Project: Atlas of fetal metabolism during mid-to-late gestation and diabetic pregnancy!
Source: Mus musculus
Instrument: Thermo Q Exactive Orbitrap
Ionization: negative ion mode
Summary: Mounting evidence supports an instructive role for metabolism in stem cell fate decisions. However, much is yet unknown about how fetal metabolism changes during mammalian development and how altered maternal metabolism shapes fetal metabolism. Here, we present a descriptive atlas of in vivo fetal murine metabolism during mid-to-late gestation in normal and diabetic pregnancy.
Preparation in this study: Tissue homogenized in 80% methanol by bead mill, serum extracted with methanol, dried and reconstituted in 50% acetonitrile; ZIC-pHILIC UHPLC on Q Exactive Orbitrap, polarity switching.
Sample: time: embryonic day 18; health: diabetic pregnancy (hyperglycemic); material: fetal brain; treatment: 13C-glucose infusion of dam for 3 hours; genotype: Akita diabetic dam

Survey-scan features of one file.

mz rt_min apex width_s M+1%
136.9481 14.97 2.1e4 257 -
95.0039 14.97 1.9e4 122 -
305.9931 15.02 1.2e4 275 -
370.8512 15.14 1.2e4 188 -
140.9641 15.20 1.0e5 305 18
235.9525 15.20 7.0e4 227 -
176.9407 15.20 3.1e4 305 -
182.8955 15.26 7.2e4 25 -
184.8916 15.26 2.2e4 49 -
330.9125 15.31 1.3e4 210 -
406.9009 15.43 1.5e5 220 -
182.9351 15.43 1.1e5 84 -
74.9923 15.43 5.7e4 473 -
184.9326 15.43 3.5e4 183 -
94.9689 15.43 2.4e4 119 -
172.9753 15.43 1.3e4 258 -
166.0296 15.43 1.2e4 253 -
94.9822 15.55 1.3e4 84 -
498.8256 15.55 1.2e4 248 -
388.8905 15.61 1.5e4 214 -
215.0461 15.61 1.4e4 299 -
165.9420 15.61 1.2e4 282 -
407.9004 15.67 3.6e4 217 -
184.9519 15.67 2.4e4 70 -
372.9135 15.67 1.3e4 164 -
206.0455 15.73 7.5e4 312 -
372.8750 15.73 2.2e4 178 -
185.0287 15.73 1.8e4 28 -
150.9366 15.73 1.3e4 271 -
95.0044 15.73 1.2e4 21 -
408.8997 15.78 1.9e4 143 -
182.8974 15.90 9.2e4 14 -
184.8932 15.90 3.0e4 42 -
182.9802 15.90 2.0e4 56 -
94.9542 15.90 1.9e4 91 -
173.9687 15.90 1.4e4 167 -
182.9298 15.96 3.6e4 66 -
232.9360 16.07 1.4e4 178 -
414.8437 16.13 3.4e4 213 30
328.9239 16.19 2.2e5 227 -
250.0358 16.19 6.5e4 309 -
436.8250 16.19 1.5e4 227 -
348.8601 16.19 1.3e4 199 -
314.8849 16.24 1.1e5 230 -
392.8621 16.24 4.4e4 189 25
350.8932 16.24 1.3e4 174 -
192.9746 16.24 1.2e4 157 -
183.0281 16.30 7.9e4 55 -
185.0262 16.30 2.6e4 87 -
182.9795 16.30 1.8e4 31 -
198.9482 16.30 1.6e4 184 -
148.9604 16.36 2.0e4 271 -
188.9532 16.36 1.3e4 268 -
134.9595 16.42 4.2e4 326 -
330.9209 16.42 2.5e4 210 -
270.8921 16.48 1.4e4 188 -
354.9028 16.48 1.2e4 221 -
330.8587 16.48 1.2e4 213 -
332.8952 16.54 5.0e4 185 -
329.9233 16.54 3.7e4 210 -
184.9863 16.54 3.3e4 55 -
154.9707 16.54 2.6e4 156 -
158.9745 16.54 2.2e4 330 -
232.9485 16.54 1.7e4 143 -
182.9560 16.59 8.2e4 131 -
212.9493 16.59 1.5e4 206 -
214.9326 16.59 1.3e4 223 -
182.9962 16.65 2.7e4 104 -
152.9821 16.65 1.6e4 195 -
172.9159 16.65 1.5e4 274 -
238.8892 16.65 1.4e4 62 -
168.9598 16.71 2.3e4 191 -
388.8526 16.71 1.4e4 196 -
182.9999 16.71 1.2e4 28 -
492.8598 16.71 1.2e4 136 -
172.9689 16.76 2.3e5 237 -
182.8985 16.76 7.3e4 17 -
184.8945 16.76 2.4e4 14 -
252.9431 16.76 2.3e4 195 -
328.8865 16.82 1.2e4 135 -
238.8904 16.88 1.5e4 69 -
316.8812 16.88 1.2e4 198 -
156.9416 16.94 1.3e5 305 -
251.9462 16.94 2.9e4 196 -
276.9253 16.94 1.6e4 150 -
272.9158 16.94 1.3e4 171 -
370.8919 16.94 1.2e4 146 -
234.9314 17.00 1.5e4 269 -
95.0033 17.00 1.5e4 28 -
292.9154 17.05 1.6e4 153 -
158.9073 17.05 1.6e4 45 -
156.9068 17.11 3.9e4 52 -
160.9084 17.11 1.7e4 38 -
142.9617 17.11 1.5e4 302 -
296.8815 17.11 1.3e4 83 -
154.9583 17.17 5.2e4 237 -
280.9040 17.17 1.9e4 279 -
182.9361 17.23 9.3e4 52 -
182.8962 17.23 7.4e4 59 -
184.9327 17.23 3.0e4 52 -
182.9799 17.23 2.3e4 62 -
94.9686 17.23 2.1e4 166 -
315.8844 17.23 1.9e4 216 -
336.8669 17.29 3.6e4 227 -
255.9177 17.29 1.9e4 223 -
254.9182 17.34 1.6e5 220 -
354.8774 17.34 7.0e4 212 -
276.9004 17.34 2.4e4 97 -
194.9632 17.34 1.5e4 104 -
194.9511 17.40 1.1e5 202 -
520.8077 17.40 2.0e4 52 -
256.9150 17.40 1.4e4 163 -
123.9449 17.40 1.4e4 18 -
410.8344 17.40 1.2e4 167 -
180.9568 17.52 8.7e4 289 -
376.8593 17.52 4.9e4 118 -
294.9106 17.52 4.5e4 131 -
224.9145 17.52 4.0e4 66 -
260.9225 17.52 1.9e4 69 -
320.8898 17.52 1.7e4 66 -
184.9880 17.58 3.3e4 73 -
272.0179 17.58 2.4e4 295 -
420.8489 17.58 1.3e4 128 -
222.9139 17.63 9.7e4 289 -
290.0283 17.63 3.8e4 289 -
288.8944 17.63 2.1e4 215 -
176.9346 17.63 1.4e4 336 -
247.9109 17.63 1.2e4 42 -
342.8718 17.69 2.3e4 48 -
189.9573 17.69 1.7e4 292 -
316.0437 17.69 1.3e4 279 -
542.7891 17.69 1.2e4 28 -
246.9289 17.75 9.4e4 80 12
234.9438 17.75 5.1e4 59 -
323.8731 17.75 2.0e4 38 -
206.9362 17.75 1.8e4 219 -
442.8296 17.75 1.6e4 38 -
300.9031 17.75 1.5e4 111 -
181.9575 17.75 1.3e4 282 -
312.0102 17.80 5.6e4 69 -
262.9070 17.80 4.3e4 66 -
306.8963 17.80 2.8e4 59 -
316.8923 17.80 2.0e4 45 -
290.8874 17.80 1.3e4 28 -
312.9008 17.86 4.7e4 52 -
377.9816 17.86 4.1e4 45 -
300.9156 17.86 3.6e4 38 -
264.9075 17.86 3.3e4 51 -
146.9645 17.86 2.8e4 24 -
288.8857 17.86 2.4e4 59 -
426.8538 17.86 2.4e4 38 -
330.8794 17.86 1.6e4 41 -
286.9214 17.86 1.3e4 38 -
328.8778 17.92 5.9e4 48 -
394.8488 17.92 5.1e4 27 -
352.8928 17.92 3.6e4 38 -
448.8354 17.92 3.3e4 21 -
370.8712 17.92 3.0e4 24 -
335.8817 17.92 2.8e4 13 -
185.0276 17.92 2.8e4 24 -
482.8230 17.92 2.4e4 41 -
368.8672 17.92 2.3e4 24 -
417.9738 17.92 2.2e4 31 -
460.8411 17.92 2.1e4 48 -
378.8719 17.92 2.1e4 24 -
382.8637 17.92 1.9e4 24 -
429.8360 17.92 1.8e4 13 -
483.9452 17.92 1.4e4 21 -
295.9216 17.92 1.3e4 41 -
524.8281 17.92 1.3e4 14 -
266.9282 17.97 9.2e4 52 -
332.8998 17.97 6.3e4 38 -
311.8899 17.97 5.0e4 17 -
371.8688 17.97 3.3e4 14 -
418.8649 17.97 3.3e4 31 -
388.8637 17.97 3.1e4 14 -
421.8489 17.97 3.0e4 14 -
434.8407 17.97 2.9e4 27 -
318.8868 17.97 2.7e4 14 -
338.8836 17.97 2.6e4 14 -
182.9789 17.97 2.5e4 20 -
239.9285 17.97 2.4e4 24 -
474.8304 17.97 2.3e4 14 -
500.8115 17.97 2.2e4 27 -
436.8427 17.97 2.0e4 27 -
454.8382 17.97 1.8e4 38 -
258.9083 17.97 1.7e4 24 -
532.8186 17.97 1.5e4 14 -
238.9120 17.97 1.4e4 17 -
372.8919 18.03 8.0e4 27 -
291.8942 18.03 5.9e4 24 -
364.8714 18.03 5.7e4 17 -
303.9013 18.03 5.5e4 20 -
344.8756 18.03 5.5e4 24 -
438.8634 18.03 5.5e4 31 -
336.8873 18.03 5.5e4 20 -
356.8836 18.03 5.3e4 24 -
397.8575 18.03 5.2e4 24 -
250.9196 18.03 4.4e4 31 -
306.9205 18.03 3.9e4 38 -
